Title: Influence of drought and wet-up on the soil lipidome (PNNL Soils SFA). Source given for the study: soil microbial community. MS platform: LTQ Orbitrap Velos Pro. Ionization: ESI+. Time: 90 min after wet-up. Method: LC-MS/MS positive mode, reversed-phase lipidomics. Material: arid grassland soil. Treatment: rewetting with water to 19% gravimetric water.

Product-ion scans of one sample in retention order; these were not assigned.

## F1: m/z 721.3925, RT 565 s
Minor (below 15%)	497.312, 513.271, 563.284, 569.330, 608.514, 635.468, 651.509, 654.009, 661.566, 663.503, 685.544, 689.614
Major (above 15% of base peak)	581.298, 585.336, 597.285, 619.359, 637.340, 652.767, 653.374, 665.337, 702.676, 703.527

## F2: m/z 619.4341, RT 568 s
Minor (below 15%)	289.150, 291.103, 343.201, 345.183, 359.179, 409.300, 425.313, 483.319, 533.408, 535.276, 547.368, 549.437, 550.774, 561.418, 583.377
Major (above 15% of base peak)	347.208, 415.248, 493.382, 495.323, 551.417, 563.339, 601.406

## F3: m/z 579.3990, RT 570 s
Minor (below 15%)	303.162, 322.240, 359.207, 375.206, 425.301, 427.265, 439.296, 443.325, 455.303, 477.355, 493.352, 495.330, 509.402, 510.586, 523.350, 535.415, 543.432, 562.855
Major (above 15% of base peak)	511.359, 560.423, 561.403, 579.397

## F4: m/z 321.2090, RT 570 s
Minor (below 15%)	177.144, 191.163, 207.140, 219.082, 233.092, 235.157, 237.056, 238.983, 247.202, 249.113, 253.129, 261.227, 263.256, 265.205, 275.263, 277.238, 279.153, 285.190, 293.187, 304.298
Major (above 15% of base peak)	302.184, 303.220

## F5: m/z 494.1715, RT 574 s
Minor (below 15%)	258.255, 290.145, 383.164, 409.317, 423.182, 424.351, 425.342, 426.266, 434.358, 447.257, 448.356, 450.264, 452.444, 459.433, 462.341, 475.368
Major (above 15% of base peak)	240.231, 438.164, 458.441, 466.402, 476.362, 477.272

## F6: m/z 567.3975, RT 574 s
Minor (below 15%)	219.101, 235.096, 273.148, 277.143, 285.148, 291.159, 303.159, 341.210, 345.205, 355.190, 356.194, 358.208, 359.220, 363.182, 373.200, 411.251, 429.261, 431.277, 443.278
Major (above 15% of base peak)	357.205, 374.204, 375.214

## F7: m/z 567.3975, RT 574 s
Minor (below 15%)	341.223, 357.223, 358.211, 359.222, 363.173, 373.222, 374.261, 375.224, 429.335, 430.339, 441.234, 442.317, 481.362, 497.303, 511.211, 531.368, 548.415
Major (above 15% of base peak)	431.285, 443.272, 498.383, 499.334, 549.380

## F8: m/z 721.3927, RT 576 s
Minor (below 15%)	164.067, 465.367, 513.224, 563.381, 569.289, 597.339, 608.591, 635.304, 651.570, 663.448, 677.663, 684.669, 685.548, 704.371
Major (above 15% of base peak)	581.285, 585.335, 619.382, 637.407, 653.319, 665.351, 702.590, 703.519

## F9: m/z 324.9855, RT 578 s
Minor (below 15%)	109.044, 157.070, 200.863, 213.164, 255.185, 256.287, 265.211, 279.209, 280.255, 281.241, 290.088, 292.193, 295.142, 297.279, 306.226
Major (above 15% of base peak)	251.116, 254.190, 269.148, 282.993, 289.245, 307.086, 308.061

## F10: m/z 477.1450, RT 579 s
Minor (below 15%)	337.224, 353.259, 357.362, 367.193, 375.255, 391.336, 393.166, 395.131, 407.257, 409.243, 413.264, 419.301, 431.352, 433.407, 435.421, 441.432, 442.378, 449.397, 458.416, 460.315
Major (above 15% of base peak)	421.228, 459.364

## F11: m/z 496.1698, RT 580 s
Minor (below 15%)	307.183, 334.311, 341.339, 346.425, 394.339, 408.307, 410.460, 411.317, 412.270, 426.293, 428.364, 434.358, 440.216, 450.442, 452.464, 460.436, 461.517, 464.363, 466.373, 468.429
Major (above 15% of base peak)	478.338, 479.338

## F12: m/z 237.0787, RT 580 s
Minor (below 15%)	137.133, 145.063, 147.143, 149.074, 159.173, 161.123, 163.019, 175.073, 177.101, 181.161, 182.028, 192.099, 194.117, 201.031, 207.247, 217.096, 218.043, 224.022
Major (above 15% of base peak)	195.053, 219.105

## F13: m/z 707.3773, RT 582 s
Minor (below 15%)	499.239, 513.241, 549.404, 555.299, 563.426, 567.346, 571.333, 581.333, 583.334, 620.191, 621.372, 623.411, 637.521, 649.492, 671.549
Major (above 15% of base peak)	605.360, 619.373, 639.292, 651.309, 688.681, 689.507

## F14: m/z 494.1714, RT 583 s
Minor (below 15%)	289.182, 290.237, 368.376, 370.195, 387.359, 396.401, 400.490, 445.291, 448.404, 475.439, 479.500, 480.235, 481.349, 486.311
Major (above 15% of base peak)	240.289, 426.089, 438.306, 458.393, 459.489, 466.417, 476.470, 477.345

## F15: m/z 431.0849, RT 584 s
Minor (below 15%)	291.107, 307.092, 329.204, 341.964, 358.885, 361.112, 363.093, 375.259, 395.358, 412.328
Major (above 15% of base peak)	340.986, 342.992, 413.290

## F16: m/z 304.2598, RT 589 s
Minor (below 15%)	121.148, 151.170, 177.198, 191.222, 196.129, 204.208, 220.162, 229.184, 234.295, 248.118, 259.170, 261.181, 296.086
Major (above 15% of base peak)	157.057, 178.010, 233.268, 247.142, 258.237, 276.109, 286.268, 287.096, 300.055

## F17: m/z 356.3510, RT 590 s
Minor (below 15%)	220.052, 235.037, 267.200, 272.159, 280.263, 281.241, 282.223, 284.235, 286.247, 296.209, 298.266, 300.157, 301.146, 309.254, 310.214, 321.240, 324.938, 337.369
Major (above 15% of base peak)	320.249, 324.252, 338.240, 339.294

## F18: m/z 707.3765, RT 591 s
Minor (below 15%)	499.183, 513.233, 555.328, 563.277, 566.643, 567.448, 571.299, 581.458, 621.448, 623.486, 637.435, 649.457, 671.515, 688.600, 690.431
Major (above 15% of base peak)	583.227, 605.334, 619.394, 638.732, 639.394, 651.449, 689.515

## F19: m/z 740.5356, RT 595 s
Minor (below 15%)	327.061, 403.211, 599.391, 704.591, 721.587, 723.493
Major (above 15% of base peak)	459.280, 722.568

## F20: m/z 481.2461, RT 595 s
Minor (below 15%)	275.068, 277.100, 341.275, 347.240, 357.272, 393.222, 395.323, 407.182, 412.243, 417.383, 419.442, 435.332, 439.337, 445.247, 453.343
Major (above 15% of base peak)	411.207, 413.243, 421.283, 425.189, 437.316, 462.547, 463.319

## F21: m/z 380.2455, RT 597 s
Minor (below 15%)	98.975
Major (above 15% of base peak)	320.225, 338.236, 380.246

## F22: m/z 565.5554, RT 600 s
Minor (below 15%)	219.101, 235.096, 275.163, 283.132, 289.142, 291.158, 301.142, 307.153, 339.194, 361.200, 395.257, 409.236, 411.252, 423.251, 427.247, 429.262, 479.316, 497.325
Major (above 15% of base peak)	355.190, 357.205, 373.200, 441.262

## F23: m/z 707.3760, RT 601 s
Minor (below 15%)	499.310, 549.182, 567.342, 571.356, 581.322, 583.325, 594.506, 621.387, 623.460, 637.449, 638.591, 663.639, 670.860, 671.641, 690.501
Major (above 15% of base peak)	605.340, 619.355, 639.375, 649.494, 651.368, 688.566, 689.490

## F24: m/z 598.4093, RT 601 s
Major (above 15% of base peak)	95.085, 108.078, 109.101, 135.117, 203.160, 219.103, 226.078, 256.263, 319.082, 340.996, 360.814, 405.223, 406.228, 542.159, 575.955, 580.359

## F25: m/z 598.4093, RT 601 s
Minor (below 15%)	394.181, 462.371, 474.391, 495.436, 496.331, 512.492, 513.346, 514.280, 528.396, 529.408, 540.298, 542.299, 552.564, 554.517, 562.340, 563.415, 566.495, 570.289
Major (above 15% of base peak)	530.397, 579.662, 580.461, 581.395

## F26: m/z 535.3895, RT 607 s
Minor (below 15%)	144.933, 331.188, 341.216, 343.179, 399.253, 411.332, 461.453, 465.329, 466.492, 477.372, 479.333, 489.429, 499.496, 503.192, 507.386, 516.571, 518.515
Major (above 15% of base peak)	176.986, 177.994, 178.993, 467.308, 517.390

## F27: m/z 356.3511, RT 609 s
Minor (below 15%)	233.200, 245.175, 268.321, 280.249, 282.351, 285.215, 286.290, 296.291, 300.173, 301.146, 303.162, 313.302, 314.207, 324.921, 327.342, 341.155
Major (above 15% of base peak)	267.232, 295.299, 324.238, 338.296, 339.179

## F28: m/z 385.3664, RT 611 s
Minor (below 15%)	221.157, 225.084, 241.203, 259.155, 269.130, 297.240, 301.125, 311.213, 315.167, 317.178, 325.273, 339.255, 341.301, 349.289, 353.361, 357.156, 368.275
Major (above 15% of base peak)	243.118, 261.186, 324.319, 329.245, 367.242

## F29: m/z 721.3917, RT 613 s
Minor (below 15%)	427.308, 513.226, 563.463, 569.412, 585.308, 597.361, 635.445, 651.285, 652.506, 663.517, 664.699, 675.617, 684.597, 685.594, 704.548
Major (above 15% of base peak)	581.273, 619.373, 637.430, 653.399, 665.413, 702.545, 703.521

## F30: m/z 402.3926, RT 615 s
Major (above 15% of base peak)	95.085, 109.065, 109.101, 135.117, 137.133, 160.945, 171.893, 231.133, 241.065, 269.248, 273.260, 277.141, 278.146, 290.272, 322.140, 333.228, 342.235, 356.300, 384.227, 384.267, 384.327

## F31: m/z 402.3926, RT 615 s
Minor (below 15%)	221.146, 262.245, 276.228, 277.120, 282.999, 290.237, 301.200, 318.183, 334.252, 342.178, 346.285, 347.205, 356.406, 357.372, 367.277, 370.339, 374.278, 386.386, 389.303, 390.226
Major (above 15% of base peak)	384.260, 385.290

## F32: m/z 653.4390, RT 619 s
Minor (below 15%)	291.133, 307.094, 395.204, 506.362, 583.422
Major (above 15% of base peak)	293.109, 349.219, 361.199, 417.246, 427.335, 483.277, 497.302, 513.276, 517.368, 529.317, 551.395, 565.436, 569.256, 585.319, 597.339, 625.403, 635.458

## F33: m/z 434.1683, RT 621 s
Minor (below 15%)	415.500
Major (above 15% of base peak)	236.998, 385.063, 417.188

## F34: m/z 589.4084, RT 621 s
Minor (below 15%)	144.984, 251.005, 409.309, 515.339, 570.544, 571.442
Major (above 15% of base peak)	176.960

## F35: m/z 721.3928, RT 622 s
Minor (below 15%)	150.078, 275.127, 289.141, 329.173, 409.239, 563.264, 581.274, 585.269
Major (above 15% of base peak)	164.093, 221.080, 261.111, 277.106, 277.142, 279.121, 287.127, 293.138, 343.189, 359.184, 361.199, 501.211, 513.210, 569.274

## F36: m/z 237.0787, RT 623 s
Minor (below 15%)	109.095, 122.939, 138.071, 155.120, 179.218, 193.170, 208.056, 209.053
Major (above 15% of base peak)	104.984, 113.003, 135.089, 159.907, 169.153, 181.072, 201.151, 219.147

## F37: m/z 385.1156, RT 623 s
Minor (below 15%)	147.065, 149.045, 181.071, 237.079, 297.046, 299.061, 385.118
Major (above 15% of base peak)	163.060, 281.050

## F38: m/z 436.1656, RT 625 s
Minor (below 15%)	109.100, 158.031, 165.057, 229.854, 335.168, 372.067, 380.039, 387.114
Major (above 15% of base peak)	163.060, 237.078, 238.079, 239.075

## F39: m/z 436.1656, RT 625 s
Minor (below 15%)	237.048, 238.010, 238.967, 417.353
Major (above 15% of base peak)	387.013, 418.442, 419.133

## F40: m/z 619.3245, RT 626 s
Minor (below 15%)	261.121, 277.051, 287.067, 325.248, 329.176, 425.229, 427.319, 483.314, 533.391, 535.389, 549.285, 573.440, 583.479, 600.718, 602.247
Major (above 15% of base peak)	343.145, 409.227, 493.322, 495.311, 551.311, 563.278, 601.429

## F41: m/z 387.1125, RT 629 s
Minor (below 15%)	147.065, 149.044, 149.062, 151.041, 181.071, 183.067, 237.078, 239.075, 281.050, 282.050, 299.040, 299.065, 301.058
Major (above 15% of base peak)	163.060, 164.059, 165.056, 283.047

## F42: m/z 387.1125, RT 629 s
Minor (below 15%)	181.048, 183.107, 281.018, 282.085, 283.067, 317.285, 319.253, 331.235, 341.232, 368.413
Major (above 15% of base peak)	162.977, 163.994, 164.980, 369.300

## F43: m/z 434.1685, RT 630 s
Major (above 15% of base peak)	236.990, 385.096, 416.893

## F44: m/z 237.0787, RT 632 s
Minor (below 15%)	104.078, 123.026, 144.952, 147.123, 163.174, 195.173, 201.103, 207.860
Major (above 15% of base peak)	219.142

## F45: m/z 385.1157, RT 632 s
Minor (below 15%)	147.065, 149.044, 181.071, 237.079, 297.045, 299.061, 311.164, 325.215, 329.174, 339.231
Major (above 15% of base peak)	163.060, 281.050, 367.226

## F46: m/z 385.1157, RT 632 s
Minor (below 15%)	180.995, 280.928, 311.148, 325.246, 339.228, 367.855
Major (above 15% of base peak)	162.997, 329.166, 367.147

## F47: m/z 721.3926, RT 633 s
Minor (below 15%)	277.222, 427.440, 513.268, 563.427, 569.322, 585.338, 597.362, 635.476, 637.300, 651.533, 663.332, 685.573, 702.603, 704.621
Major (above 15% of base peak)	581.336, 619.408, 653.334, 665.335, 703.541

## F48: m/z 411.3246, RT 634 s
Minor (below 15%)	95.085, 107.085, 109.101, 123.117, 125.132, 135.116, 149.132, 189.091, 201.127, 213.127, 215.143, 227.143, 231.138, 267.173, 269.189, 289.143, 323.236, 393.241
Major (above 15% of base peak)	173.096, 175.111, 191.106, 393.315

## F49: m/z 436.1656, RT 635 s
Minor (below 15%)	135.115, 171.011, 237.053, 238.049, 239.114, 322.216, 354.409, 362.338, 375.386, 390.355, 392.363, 400.465, 404.339, 408.424, 427.072
Major (above 15% of base peak)	387.045, 417.392, 418.347, 419.159

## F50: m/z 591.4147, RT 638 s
Minor (below 15%)	145.028, 146.031, 179.060
Major (above 15% of base peak)	177.054, 178.058, 591.414

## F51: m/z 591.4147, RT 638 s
Minor (below 15%)	146.009, 179.006, 252.038, 396.372, 516.419, 572.490, 573.473
Major (above 15% of base peak)	145.001, 177.031, 177.981, 251.053, 591.418

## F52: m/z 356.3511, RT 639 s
Minor (below 15%)	95.098, 109.133, 123.119, 216.243, 235.115, 237.165, 267.246, 280.287, 282.303, 284.205, 300.107, 301.188, 310.317, 312.227, 313.174, 314.306, 324.402, 328.166, 337.368, 339.264
Major (above 15% of base peak)	338.292, 356.346

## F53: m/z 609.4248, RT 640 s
Minor (below 15%)	405.234, 485.375, 496.405, 525.369, 541.371, 549.510, 551.350, 553.413, 563.487, 565.438, 567.520, 573.360, 577.354, 581.449, 592.442
Major (above 15% of base peak)	591.381

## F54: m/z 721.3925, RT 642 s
Minor (below 15%)	513.268, 563.235, 567.465, 569.430, 585.349, 597.281, 633.463, 635.390, 637.380, 651.376, 663.448, 675.649, 684.531, 685.645, 704.310
Major (above 15% of base peak)	581.235, 619.376, 652.801, 653.448, 665.382, 702.691, 703.501

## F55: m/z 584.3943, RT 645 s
Minor (below 15%)	364.237, 393.327, 411.193, 431.259, 433.181, 435.374, 444.315, 460.397, 479.317, 482.413, 500.222, 515.366, 528.371, 548.501, 549.494, 565.407
Major (above 15% of base peak)	379.187, 380.171, 499.196, 516.331, 566.419, 567.360

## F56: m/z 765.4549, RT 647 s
Minor (below 15%)	349.193, 427.217, 571.523, 590.453, 631.509, 639.264, 641.462, 673.454, 691.541, 697.522, 705.604, 707.459, 709.499, 728.999, 729.710, 733.576
Major (above 15% of base peak)	176.992, 311.066, 353.082, 589.446, 746.609, 747.587

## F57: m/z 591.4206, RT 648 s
Minor (below 15%)	145.028, 146.031, 179.059, 195.065
Major (above 15% of base peak)	177.054, 178.058, 591.415

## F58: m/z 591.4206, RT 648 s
Minor (below 15%)	144.963, 145.963, 178.976, 252.038, 396.413, 411.290, 516.407, 517.360, 572.560, 574.387
Major (above 15% of base peak)	177.006, 177.989, 251.023, 573.446

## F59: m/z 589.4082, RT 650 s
Minor (below 15%)	251.027, 395.375, 515.478, 570.525, 571.517
Major (above 15% of base peak)	144.943, 177.009

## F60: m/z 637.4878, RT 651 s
Minor (below 15%)	171.148, 213.159, 217.154, 293.137, 308.257, 326.268, 439.352, 492.416, 637.491
Major (above 15% of base peak)	185.164, 393.346, 421.341

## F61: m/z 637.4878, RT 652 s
Minor (below 15%)	213.077, 217.085, 330.204, 421.335, 569.411, 581.333, 609.482
Major (above 15% of base peak)	520.436, 538.427, 619.469

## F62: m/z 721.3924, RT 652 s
Minor (below 15%)	427.243, 513.388, 569.421, 585.340, 597.373, 635.404, 637.376, 647.344, 651.456, 652.735, 663.574, 675.587, 677.511, 684.603, 685.522, 704.489
Major (above 15% of base peak)	581.271, 619.361, 653.393, 665.306, 702.574, 703.522

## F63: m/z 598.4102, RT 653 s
Minor (below 15%)	394.311, 410.449, 445.337, 479.340, 495.432, 496.460, 512.319, 514.309, 529.523, 542.379, 552.600, 553.501, 562.452, 563.380, 566.490, 570.490, 588.713
Major (above 15% of base peak)	513.343, 530.444, 579.705, 580.502, 581.506
